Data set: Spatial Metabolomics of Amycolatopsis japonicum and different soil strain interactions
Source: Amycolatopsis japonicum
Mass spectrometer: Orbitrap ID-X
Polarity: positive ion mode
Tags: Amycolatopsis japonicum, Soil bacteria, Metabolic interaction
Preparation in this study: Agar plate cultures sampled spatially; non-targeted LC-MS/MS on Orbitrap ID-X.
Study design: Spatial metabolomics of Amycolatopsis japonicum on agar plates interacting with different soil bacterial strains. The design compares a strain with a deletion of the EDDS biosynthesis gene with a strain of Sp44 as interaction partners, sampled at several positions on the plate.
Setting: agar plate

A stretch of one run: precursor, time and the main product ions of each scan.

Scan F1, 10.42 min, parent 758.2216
149.044 <40.89>, 167.055 <18.10>, 221.084 <26.22>, 225.042 <17.70>, 239.095 <22.45>,
281.051 <45.36>, 299.062 <100.00>, 341.018 <21.17>, 344.976 <19.07>, 355.069 <29.35>,
359.028 <45.51>, 415.037 <29.44>, 429.089 <30.66>, 503.107 <18.80>

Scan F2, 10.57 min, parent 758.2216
149.045 <37.89>, 167.055 <13.21>, 221.084 <25.95>, 225.043 <18.15>, 239.095 <20.64>,
281.051 <48.71>, 299.062 <100.00>, 341.017 <18.81>, 344.976 <20.43>, 355.069 <28.86>,
359.028 <52.10>, 415.036 <27.69>, 429.088 <27.66>, 503.107 <19.87>

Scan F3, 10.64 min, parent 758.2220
149.045 <39.53>, 167.055 <17.36>, 221.084 <26.32>, 225.043 <22.05>, 239.095 <20.04>,
281.051 <51.12>, 299.062 <100.00>, 341.018 <20.48>, 344.976 <19.29>, 355.070 <27.88>,
359.028 <47.80>, 415.037 <29.00>, 429.089 <30.64>, 503.107 <23.60>

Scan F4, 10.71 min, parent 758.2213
149.045 <36.60>, 167.055 <14.78>, 221.084 <27.71>, 225.043 <17.91>, 239.095 <20.09>,
281.051 <47.09>, 299.062 <100.00>, 341.018 <19.36>, 344.976 <18.74>, 355.070 <31.76>,
359.028 <49.78>, 415.036 <29.42>, 429.089 <30.44>, 503.107 <22.25>

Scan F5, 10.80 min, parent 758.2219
149.044 <39.33>, 167.055 <16.38>, 221.084 <27.78>, 225.043 <20.89>, 239.095 <21.28>,
281.051 <51.07>, 299.062 <100.00>, 341.017 <20.52>, 344.976 <20.36>, 355.069 <30.30>,
359.028 <56.20>, 415.036 <28.56>, 429.088 <32.40>, 503.107 <22.90>

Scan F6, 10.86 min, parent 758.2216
149.045 <39.79>, 167.055 <17.15>, 221.084 <26.81>, 225.043 <18.90>, 239.095 <21.07>,
281.051 <53.22>, 299.062 <100.00>, 341.018 <21.13>, 344.976 <20.36>, 355.069 <30.86>,
359.028 <50.20>, 415.036 <30.91>, 429.088 <30.81>, 503.107 <23.28>

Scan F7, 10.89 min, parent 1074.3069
149.045 <25.93>, 281.052 <25.88>, 285.010 <46.90>, 299.062 <47.53>, 341.018 <23.10>,
355.070 <100.00>, 356.071 <47.44>, 357.069 <45.58>, 359.029 <48.17>, 360.027 <21.44>,
361.028 <18.40>, 371.101 <26.37>, 429.090 <33.45>, 430.089 <19.74>

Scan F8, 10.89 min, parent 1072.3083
149.044 <13.65>, 167.055 <7.68>, 221.084 <8.81>, 223.064 <11.19>, 225.043 <9.56>,
268.978 <12.89>, 281.051 <18.13>, 285.010 <36.08>, 299.062 <39.04>, 341.018 <17.04>,
355.069 <100.00>, 359.028 <49.54>, 371.100 <30.57>, 429.088 <30.93>

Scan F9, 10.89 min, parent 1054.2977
149.045 <49.46>, 167.056 <19.41>, 221.085 <49.39>, 225.043 <30.91>, 239.095 <46.70>,
281.052 <35.47>, 285.010 <29.86>, 299.063 <68.26>, 355.070 <100.00>, 356.070 <28.37>,
357.068 <25.39>, 359.029 <45.92>, 429.088 <22.18>, 431.088 <18.57>

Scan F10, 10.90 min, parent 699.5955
83.086 <6.27>, 85.102 <10.61>, 89.007 <6.91>, 97.102 <11.17>, 105.002 <100.00>,
111.118 <4.95>, 429.311 <12.28>

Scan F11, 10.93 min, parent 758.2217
149.045 <41.87>, 167.055 <14.25>, 221.084 <27.03>, 225.043 <19.80>, 239.095 <21.00>,
281.051 <52.20>, 299.062 <100.00>, 341.018 <21.22>, 344.976 <20.08>, 355.069 <30.81>,
359.028 <50.05>, 415.036 <29.71>, 429.088 <30.37>, 503.107 <23.40>

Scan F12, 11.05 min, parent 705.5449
87.045 <7.86>, 89.061 <100.00>, 90.064 <24.61>, 91.065 <8.51>, 133.088 <52.05>,
134.091 <22.81>, 135.093 <9.28>, 177.115 <9.49>, 178.118 <5.19>, 179.120 <3.66>,
504.319 <5.01>, 505.320 <14.92>, 506.324 <16.08>, 564.516 <3.77>

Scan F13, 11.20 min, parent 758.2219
149.045 <38.40>, 167.055 <14.72>, 221.084 <26.64>, 225.043 <20.54>, 239.095 <21.90>,
281.051 <52.29>, 299.062 <100.00>, 341.018 <21.11>, 344.976 <19.29>, 355.069 <30.08>,
359.028 <51.51>, 415.036 <29.03>, 429.088 <29.30>, 503.107 <22.94>

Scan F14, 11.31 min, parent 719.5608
87.045 <9.64>, 89.061 <100.00>, 90.064 <20.39>, 91.065 <7.11>, 133.088 <52.00>,
134.091 <21.59>, 135.093 <8.32>, 177.115 <9.52>, 178.118 <3.98>, 221.142 <3.21>,
504.316 <5.79>, 505.321 <15.15>, 506.323 <13.56>, 719.568 <5.55>

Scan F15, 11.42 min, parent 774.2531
223.063 <17.99>, 281.051 <22.86>, 285.010 <45.65>, 286.010 <22.75>, 299.062 <39.65>,
300.063 <25.12>, 355.070 <100.00>, 356.070 <84.52>, 359.028 <36.21>, 360.028 <27.88>,
371.101 <31.40>, 372.102 <28.59>, 429.089 <19.48>, 430.090 <27.34>

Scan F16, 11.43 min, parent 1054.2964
149.044 <54.74>, 221.084 <59.86>, 225.043 <41.43>, 239.094 <47.75>, 281.051 <40.50>,
285.009 <32.30>, 299.062 <90.77>, 300.063 <31.54>, 355.069 <100.00>, 356.070 <55.81>,
359.028 <42.43>, 360.028 <20.85>, 429.088 <30.79>, 430.090 <21.66>

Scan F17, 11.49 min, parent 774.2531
223.063 <19.20>, 281.051 <23.36>, 285.010 <42.63>, 286.010 <22.12>, 299.062 <44.24>,
300.062 <25.51>, 355.070 <100.00>, 356.070 <95.75>, 359.028 <39.01>, 360.028 <29.35>,
371.101 <33.47>, 372.101 <27.42>, 429.088 <19.27>, 430.089 <25.05>

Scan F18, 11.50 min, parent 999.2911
149.044 <20.69>, 281.052 <20.59>, 285.010 <47.75>, 299.062 <43.70>, 300.062 <18.75>,
341.017 <17.31>, 355.069 <100.00>, 356.070 <57.08>, 359.028 <47.66>, 360.028 <26.17>,
371.101 <26.76>, 429.088 <28.98>, 430.089 <22.25>, 615.578 <14.87>

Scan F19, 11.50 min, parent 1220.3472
149.044 <21.64>, 223.063 <11.10>, 225.043 <10.33>, 268.978 <17.65>, 281.051 <23.66>,
285.009 <43.58>, 299.061 <40.82>, 341.017 <22.03>, 344.975 <8.76>, 355.069 <100.00>,
359.027 <60.69>, 371.100 <25.90>, 415.039 <9.67>, 429.088 <33.25>

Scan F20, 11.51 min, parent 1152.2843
128.025 <1.91>, 128.037 <1.47>, 285.009 <1.49>, 355.070 <1.28>, 356.069 <1.32>,
357.066 <1.83>, 361.026 <1.26>, 559.517 <28.52>, 587.548 <2.28>, 615.579 <31.81>,
1152.282 <100.00>

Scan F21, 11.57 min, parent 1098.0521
559.517 <51.95>, 560.521 <100.00>, 561.523 <50.20>

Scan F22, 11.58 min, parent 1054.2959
149.045 <38.62>, 167.055 <15.77>, 221.085 <46.97>, 225.043 <26.95>, 239.095 <39.43>,
281.052 <30.20>, 285.010 <24.88>, 299.062 <72.75>, 341.018 <16.36>, 344.976 <14.87>,
355.070 <100.00>, 359.028 <45.63>, 415.037 <22.39>, 429.089 <27.15>

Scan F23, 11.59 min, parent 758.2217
149.044 <44.02>, 221.084 <26.61>, 225.043 <20.86>, 281.051 <50.49>, 282.052 <29.08>,
299.062 <100.00>, 300.063 <57.47>, 355.070 <23.36>, 356.070 <21.24>, 359.028 <39.26>,
360.028 <34.38>, 416.037 <25.66>, 430.090 <27.34>, 504.108 <23.01>

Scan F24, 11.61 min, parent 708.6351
87.045 <3.98>, 89.061 <100.00>, 133.088 <67.70>, 177.115 <14.86>, 239.151 <5.01>,
283.180 <6.65>, 327.207 <81.63>, 439.210 <14.29>, 495.274 <46.88>, 551.337 <24.85>,
607.400 <20.39>, 663.463 <14.22>

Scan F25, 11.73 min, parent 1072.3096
149.045 <15.81>, 221.084 <11.56>, 223.063 <11.38>, 225.043 <10.42>, 239.095 <10.01>,
268.978 <10.72>, 281.051 <20.17>, 285.010 <36.74>, 299.062 <41.19>, 341.018 <16.00>,
355.070 <100.00>, 359.028 <46.12>, 371.101 <24.79>, 429.089 <24.87>

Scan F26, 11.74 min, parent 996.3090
149.045 <15.27>, 223.064 <14.69>, 225.043 <9.06>, 268.978 <11.57>, 281.051 <15.45>,
285.010 <54.79>, 299.062 <39.92>, 341.019 <17.54>, 355.070 <100.00>, 359.029 <61.57>,
371.102 <31.05>, 375.413 <7.73>, 429.092 <33.59>, 445.124 <10.05>

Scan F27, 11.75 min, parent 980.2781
149.045 <40.62>, 221.084 <49.76>, 225.043 <34.79>, 239.095 <39.18>, 281.051 <39.94>,
285.010 <19.64>, 299.062 <100.00>, 341.018 <27.56>, 344.975 <17.64>, 355.069 <71.00>,
359.028 <73.05>, 415.036 <20.54>, 429.088 <50.83>, 503.107 <23.67>

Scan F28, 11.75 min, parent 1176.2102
149.045 <98.44>, 167.055 <38.13>, 221.085 <55.62>, 239.094 <39.58>, 418.995 <31.15>,
460.951 <41.43>, 534.969 <44.90>, 668.954 <30.96>, 669.956 <40.38>, 788.888 <52.64>,
789.889 <100.00>, 803.935 <36.01>, 877.958 <71.88>, 966.031 <60.69>

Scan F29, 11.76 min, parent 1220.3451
149.045 <29.39>, 225.043 <15.16>, 281.052 <28.61>, 285.010 <45.17>, 299.062 <53.32>,
341.019 <24.58>, 355.070 <100.00>, 356.071 <36.45>, 359.029 <58.50>, 360.030 <24.87>,
371.102 <16.52>, 429.090 <27.32>, 430.091 <20.64>, 559.518 <15.52>

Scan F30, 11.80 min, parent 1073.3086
149.044 <26.12>, 268.978 <17.64>, 281.051 <28.32>, 285.010 <42.24>, 299.062 <50.44>,
300.062 <17.11>, 341.017 <18.43>, 355.069 <100.00>, 356.069 <45.73>, 357.067 <45.56>,
359.028 <54.25>, 360.027 <20.36>, 371.101 <23.01>, 429.088 <29.15>
